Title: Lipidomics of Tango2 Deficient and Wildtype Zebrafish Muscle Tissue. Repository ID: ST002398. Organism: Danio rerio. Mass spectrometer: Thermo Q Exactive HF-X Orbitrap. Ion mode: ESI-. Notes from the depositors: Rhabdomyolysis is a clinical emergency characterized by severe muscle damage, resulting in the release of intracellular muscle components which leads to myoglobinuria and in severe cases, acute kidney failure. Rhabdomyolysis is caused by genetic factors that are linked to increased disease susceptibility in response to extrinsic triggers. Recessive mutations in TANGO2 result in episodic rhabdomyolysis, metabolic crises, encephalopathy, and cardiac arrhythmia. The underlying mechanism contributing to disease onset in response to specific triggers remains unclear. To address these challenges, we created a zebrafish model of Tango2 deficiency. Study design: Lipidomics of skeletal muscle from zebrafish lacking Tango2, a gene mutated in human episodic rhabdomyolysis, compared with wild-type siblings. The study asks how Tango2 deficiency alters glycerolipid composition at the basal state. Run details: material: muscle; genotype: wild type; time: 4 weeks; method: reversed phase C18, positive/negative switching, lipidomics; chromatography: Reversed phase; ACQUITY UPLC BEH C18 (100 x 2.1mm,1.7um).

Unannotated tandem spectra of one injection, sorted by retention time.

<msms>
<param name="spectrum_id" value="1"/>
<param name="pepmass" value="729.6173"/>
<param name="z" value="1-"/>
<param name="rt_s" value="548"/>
<mz_values>60.9379 301.7047 425.0226 71.0006</mz_values>
<intensity_values>1000 703 359 310</intensity_values>
</msms>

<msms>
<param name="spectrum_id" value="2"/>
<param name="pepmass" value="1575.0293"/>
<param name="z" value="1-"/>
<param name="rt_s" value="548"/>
<mz_values>279.2335 327.2340 283.2425 280.2350 711.2814 328.2356 140.0116 837.4994 329.2444 196.0369 786.5027 1289.1740 233.0138 328.7662 693.6727</mz_values>
<intensity_values>1000 468 280 205 167 121 96 82 79 77 76 74 69 66 61</intensity_values>
</msms>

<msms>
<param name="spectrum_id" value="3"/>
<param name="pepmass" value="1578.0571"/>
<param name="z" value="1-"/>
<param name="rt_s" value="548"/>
<mz_values>279.2331 327.2336 283.2428 786.5176 476.2780 140.0116 702.0455 277.2150 196.0381 279.2019 329.2460 111.3455 149.3653 140.1607 422.3161</mz_values>
<intensity_values>1000 520 269 172 105 102 79 77 77 75 68 48 43 40 40</intensity_values>
</msms>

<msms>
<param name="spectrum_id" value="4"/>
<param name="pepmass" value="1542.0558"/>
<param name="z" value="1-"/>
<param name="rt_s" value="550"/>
<mz_values>279.2336 327.2332 283.2427 786.5190 476.2778 229.1960 329.2460 701.6271 140.0122 208.9164 277.2176 279.2023 196.0379 1331.6084 275.2007 147.4834 112.2301 346.0147 192.7516 148.5085</mz_values>
<intensity_values>1000 703 277 201 92 87 79 71 68 66 61 60 59 56 52 51 49 48 47 45</intensity_values>
</msms>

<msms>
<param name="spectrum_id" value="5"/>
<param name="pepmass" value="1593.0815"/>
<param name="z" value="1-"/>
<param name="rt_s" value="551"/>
<mz_values>279.2335 327.2330 283.2419 280.2365 328.2340 711.4973 140.0116 253.2160 786.5123 476.2792 787.5121 241.2169 229.1926 196.0380 329.8849 312.1070 170.0152 468.9359 841.4642 329.9724 110.5651</mz_values>
<intensity_values>1000 600 262 257 215 203 158 152 120 105 101 93 71 68 63 62 59 57 55 54 50</intensity_values>
</msms>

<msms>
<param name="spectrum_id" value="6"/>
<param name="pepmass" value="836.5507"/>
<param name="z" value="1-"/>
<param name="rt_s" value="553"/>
<mz_values>241.2168 327.2315 60.9377 329.2484 701.8926 283.2446 59.0129 78.9581 787.4042 385.3909 80.0351 261.9568 60.9410</mz_values>
<intensity_values>1000 990 651 617 497 451 320 307 271 253 245 232 226</intensity_values>
</msms>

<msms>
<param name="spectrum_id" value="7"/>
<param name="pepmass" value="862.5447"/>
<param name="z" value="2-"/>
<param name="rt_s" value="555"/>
<mz_values>301.6525 711.5994 60.9452 711.4515 327.2341 267.2344 110.9344 376.1802 278.0714 198.8561 139.2670</mz_values>
<intensity_values>1000 892 762 506 413 347 342 320 307 273 260</intensity_values>
</msms>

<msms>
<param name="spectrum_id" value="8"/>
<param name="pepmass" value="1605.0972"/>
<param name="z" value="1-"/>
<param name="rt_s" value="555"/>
<mz_values>301.2179 255.2332 764.5236 765.5297 302.2204 256.2338 257.2249 168.0428 480.3087 702.3314 255.2056 203.1791 579.0607 121.8458</mz_values>
<intensity_values>1000 978 335 269 265 188 167 121 89 88 69 66 51 46</intensity_values>
</msms>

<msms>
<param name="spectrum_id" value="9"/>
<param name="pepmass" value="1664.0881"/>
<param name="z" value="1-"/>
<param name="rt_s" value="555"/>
<mz_values>281.2491 241.0124 884.5414 303.2333 883.5368 152.9952 282.2516 223.0005 712.4821 417.2411 304.2344 579.2948 255.2316 297.0371 259.0221 857.5257 281.2163 858.5261 259.2418 283.1888 1166.8590 273.7794 284.1073</mz_values>
<intensity_values>1000 751 651 632 610 339 286 189 170 140 137 133 109 95 89 78 77 75 63 56 51 46 45</intensity_values>
</msms>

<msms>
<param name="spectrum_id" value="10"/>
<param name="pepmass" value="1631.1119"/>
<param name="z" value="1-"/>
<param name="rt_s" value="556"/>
<mz_values>301.2177 281.2490 255.2330 302.2208 764.5305 257.2262 282.2501 790.5488 765.5300 791.5449 256.2358 168.0428 301.7105 701.8715 224.0688 506.3300 281.2215 635.4288 411.1372 267.6356 213.5958 154.3130</mz_values>
<intensity_values>1000 576 508 236 171 154 138 136 129 94 93 89 86 66 59 59 51 46 44 43 40 39</intensity_values>
</msms>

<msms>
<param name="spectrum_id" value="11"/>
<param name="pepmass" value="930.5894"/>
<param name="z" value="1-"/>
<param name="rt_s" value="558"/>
<mz_values>335.2595 327.2341 283.2445 560.3347 702.7848 327.2713 235.0152 570.0120 702.6657 448.7807 81.0490</mz_values>
<intensity_values>1000 675 289 149 123 115 109 105 104 102 95</intensity_values>
</msms>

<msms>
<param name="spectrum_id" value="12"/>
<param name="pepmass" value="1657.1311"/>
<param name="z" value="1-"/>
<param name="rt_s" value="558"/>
<mz_values>281.2492 301.2177 790.5399 302.2211 282.2506 791.5467 712.3962 257.2256 506.3241 168.0430 224.0700 453.5503 1134.1478 1369.0293 279.2299 194.8661 152.9975 114.9975 180.1608 235.4088 166.7250</mz_values>
<intensity_values>1000 901 241 233 200 189 167 155 97 76 59 54 53 53 51 50 49 47 46 43 42</intensity_values>
</msms>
